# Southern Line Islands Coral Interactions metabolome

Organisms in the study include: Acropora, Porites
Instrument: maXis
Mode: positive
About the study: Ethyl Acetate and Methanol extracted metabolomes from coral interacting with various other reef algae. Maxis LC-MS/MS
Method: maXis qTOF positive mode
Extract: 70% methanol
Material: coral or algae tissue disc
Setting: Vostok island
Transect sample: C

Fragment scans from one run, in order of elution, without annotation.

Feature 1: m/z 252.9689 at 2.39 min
**Main peaks, 15-100%** 109.1011, 115.9709, 116.9891, 119.0823, 136.9731, 152.9509, 160.0014, 180.9235, 183.9101, 198.9274, 200.9326, 216.9337, 233.9596, 234.9523, 235.9366, 236.9465, 245.9397
**Other peaks, 0-15%** 202.9663

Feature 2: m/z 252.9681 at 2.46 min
**Main peaks, 15-100%** 107.0836, 119.0150, 129.0680, 158.1237, 164.9280, 166.9612, 176.9353, 187.0354, 189.0195, 191.9340, 194.9653, 198.9261, 201.9382, 216.9298, 216.9527, 218.9291, 234.9514, 235.9377

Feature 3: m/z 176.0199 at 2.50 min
**Main peaks, 15-100%** 71.0802, 116.0437, 116.9739, 118.9692, 121.9510, 122.9490, 122.9774, 133.9752, 136.9892, 138.9532, 140.9462, 143.0892, 143.9762, 156.9569, 157.9634, 158.9506, 158.9699, 168.9653

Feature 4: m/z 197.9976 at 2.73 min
**Main peaks, 15-100%** 114.9656, 116.9287, 116.9739, 120.9507, 122.9442, 134.9608, 135.8501, 138.9482, 138.9627, 143.0869, 154.9313, 156.9630, 157.9585, 158.9709, 159.1138, 174.9701, 175.9833, 192.9831

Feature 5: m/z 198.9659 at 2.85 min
**Main peaks, 15-100%** 96.9408, 106.9949, 110.9612, 116.9298, 120.9519, 122.9554, 123.9439, 134.9386, 138.9528, 140.9623, 148.9696, 156.9625, 158.9531, 158.9722, 159.9736, 174.9726, 182.9745
**Other peaks, 0-15%** 173.9850

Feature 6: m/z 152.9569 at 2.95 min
**Main peaks, 15-100%** 102.9796, 110.0344, 116.9294, 118.9693, 134.9418, 141.0703

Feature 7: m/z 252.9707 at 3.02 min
**Main peaks, 15-100%** 101.0097, 137.9226, 138.9660, 141.9558, 146.9167, 165.9031, 166.9302, 168.9653, 176.1127, 180.9183, 198.8865, 198.9284, 199.0466, 216.9279, 217.9436, 218.9585, 234.9460, 244.9260

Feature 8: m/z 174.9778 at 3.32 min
**Main peaks, 15-100%** 88.9487, 91.0560, 116.9310, 138.9519, 143.9191, 146.9723, 156.9644, 157.9636, 158.9658, 166.9535, 174.9761
**Other peaks, 0-15%** 139.1175, 170.1421

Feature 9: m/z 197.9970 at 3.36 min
**Main peaks, 15-100%** 99.9703, 106.9898, 115.0105, 115.0617, 116.9783, 138.9501, 145.0387, 152.9509, 156.9072, 156.9595, 156.9775, 157.9661, 158.9708, 163.9785, 174.9714, 176.9791, 181.9798, 192.9888

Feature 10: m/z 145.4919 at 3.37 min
**Main peaks, 15-100%** 103.9393, 117.9578, 121.9644, 122.0194, 123.0417, 129.0749

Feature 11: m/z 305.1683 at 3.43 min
**Main peaks, 15-100%** 119.0822, 131.9281, 136.0713, 138.0910, 161.1336, 164.9201, 185.1427, 185.9290, 186.8991, 189.9838, 203.9199, 208.9328, 224.8884, 243.9333, 256.8898, 264.9075, 275.9370, 294.0249

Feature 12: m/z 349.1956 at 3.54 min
**Main peaks, 15-100%** 98.9758, 117.0624, 129.1020, 139.0730, 164.9153, 179.1610, 185.9619, 205.9804, 215.0272, 218.8941, 230.1426, 241.8493, 258.9103, 287.8536, 300.8943, 319.8944, 328.8993, 330.0952

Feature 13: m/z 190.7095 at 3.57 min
**Main peaks, 15-100%** 101.9482, 107.9608, 108.9246, 109.9490, 111.0097, 114.0117, 118.9912, 123.0373, 136.0708, 140.1383, 144.9933, 176.9725

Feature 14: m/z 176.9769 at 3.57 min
**Main peaks, 15-100%** 98.9580, 103.8724, 106.9951, 116.9268, 124.9410, 128.9528, 133.9271, 138.9507, 141.0800, 142.9276, 156.9620, 157.9637, 158.9559, 170.9584, 174.9712

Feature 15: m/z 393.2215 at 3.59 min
**Main peaks, 15-100%** 102.0546, 133.0692, 149.0235, 200.9438, 204.9218, 224.9065, 239.8906, 250.9087, 270.0737, 307.1302, 309.1286, 325.9277, 332.8815, 334.9000, 335.0821, 349.8551, 366.8542, 374.1755

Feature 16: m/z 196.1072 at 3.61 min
**Main peaks, 15-100%** 102.9432, 112.9323, 116.9782, 120.0855, 120.8742, 120.9509, 129.9648, 138.9524, 138.9788, 140.9473, 142.0767, 145.0841, 148.9501, 156.9591, 156.9658, 162.9680, 174.9705, 186.9371

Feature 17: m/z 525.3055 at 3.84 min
**Main peaks, 15-100%** 89.8804, 220.9277, 226.8960, 232.9774, 277.1754, 303.1252, 333.8811, 398.9753, 408.8474, 414.8456, 439.7635, 450.7628, 471.9922, 484.9397, 510.8563, 522.4150

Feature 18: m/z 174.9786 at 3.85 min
**Main peaks, 15-100%** 83.0469, 88.9563, 92.8999, 106.9642, 106.9909, 108.9869, 133.9754, 138.9518, 139.9474, 152.9519, 156.9699, 158.9558, 160.0694, 160.1097

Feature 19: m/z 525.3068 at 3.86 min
**Main peaks, 15-100%** 155.0852, 205.1387, 212.9223, 224.9009, 251.9095, 280.9226, 314.8807, 326.6761, 330.8370, 348.8772, 368.8932, 377.8658, 384.9050, 393.1450, 394.3140, 408.8517, 413.2543, 444.5265

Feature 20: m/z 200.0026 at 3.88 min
**Main peaks, 15-100%** 96.9331, 100.9419, 101.9523, 113.1336, 116.9767, 120.9552, 122.9534, 130.0468, 138.9609, 138.9777, 140.9498, 155.0927, 156.9652, 157.9788, 174.9732, 175.9692, 178.9865, 190.9456

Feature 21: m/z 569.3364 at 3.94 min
**Main peaks, 15-100%** 164.0600, 337.9117, 344.3966, 380.8347, 426.8495, 431.8397, 440.2559, 449.9980, 474.8414, 477.8779, 479.0403, 491.7789, 498.7686, 502.8084, 520.7873, 528.8076, 529.0959, 552.7983

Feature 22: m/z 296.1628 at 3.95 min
**Main peaks, 15-100%** 120.0856, 123.0438, 128.9798, 185.1097, 186.1164, 211.0673, 214.9599, 215.0153, 219.8844, 230.9946, 235.0615, 236.8882, 244.9075, 249.1023, 251.9281, 265.9194, 276.9002, 288.9281

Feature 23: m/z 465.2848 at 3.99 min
**Main peaks, 15-100%** 121.0998, 185.1204, 245.1225, 251.1168, 291.8994, 295.2038, 314.8697, 318.2019, 323.8506, 330.7570, 333.8664, 359.1940, 381.8919, 387.8466, 397.0135, 412.2873, 435.0926, 463.2441

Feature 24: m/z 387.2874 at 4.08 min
**Main peaks, 15-100%** 178.1201, 179.1201, 196.1285, 205.1301, 206.1313
**Other peaks, 0-15%** 93.0149, 177.9108, 207.1013, 223.1339, 232.0726, 242.9303, 252.1428, 266.9523, 271.1180, 306.8719, 319.8547, 330.1235, 332.8051

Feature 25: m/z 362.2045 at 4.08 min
**Main peaks, 15-100%** 152.1199, 156.1351, 183.1495, 186.9100, 205.1279, 223.0566, 230.9521, 233.8772, 254.0585, 254.9094, 272.9596, 280.8887, 282.8737, 292.9143, 301.0941, 307.8979, 326.1576, 342.2021

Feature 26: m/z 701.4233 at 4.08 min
**Main peaks, 15-100%** 135.0625, 246.8079, 354.2129, 366.1148, 389.2272, 454.2128, 466.7523, 486.7202, 502.7456, 526.7861, 531.7267, 544.7482, 588.7109, 628.0536, 642.7839, 699.3428

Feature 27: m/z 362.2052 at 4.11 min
**Main peaks, 15-100%** 144.0693, 156.1372, 183.1485, 205.1294, 230.9246, 240.8838, 258.0968, 261.8708, 267.0919, 297.8904, 300.8875, 302.9027, 304.2934, 312.9507, 341.9036, 344.9539, 359.2423, 359.6876

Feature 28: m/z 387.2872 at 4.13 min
**Main peaks, 15-100%** 178.1194, 205.1304, 206.1332
**Other peaks, 0-15%** 179.1234, 196.1286

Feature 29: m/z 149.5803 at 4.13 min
**Main peaks, 15-100%** 104.0062, 107.0505, 110.0407, 116.9826, 135.0972

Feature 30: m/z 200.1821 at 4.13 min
**Main peaks, 15-100%** 65.9977, 82.0558, 83.0468, 117.0558, 117.9555, 120.9421, 126.9646, 138.9548, 138.9630, 139.9614, 140.9622, 156.9592, 157.9574, 158.9582, 158.9771, 174.9718, 176.9855, 177.0172
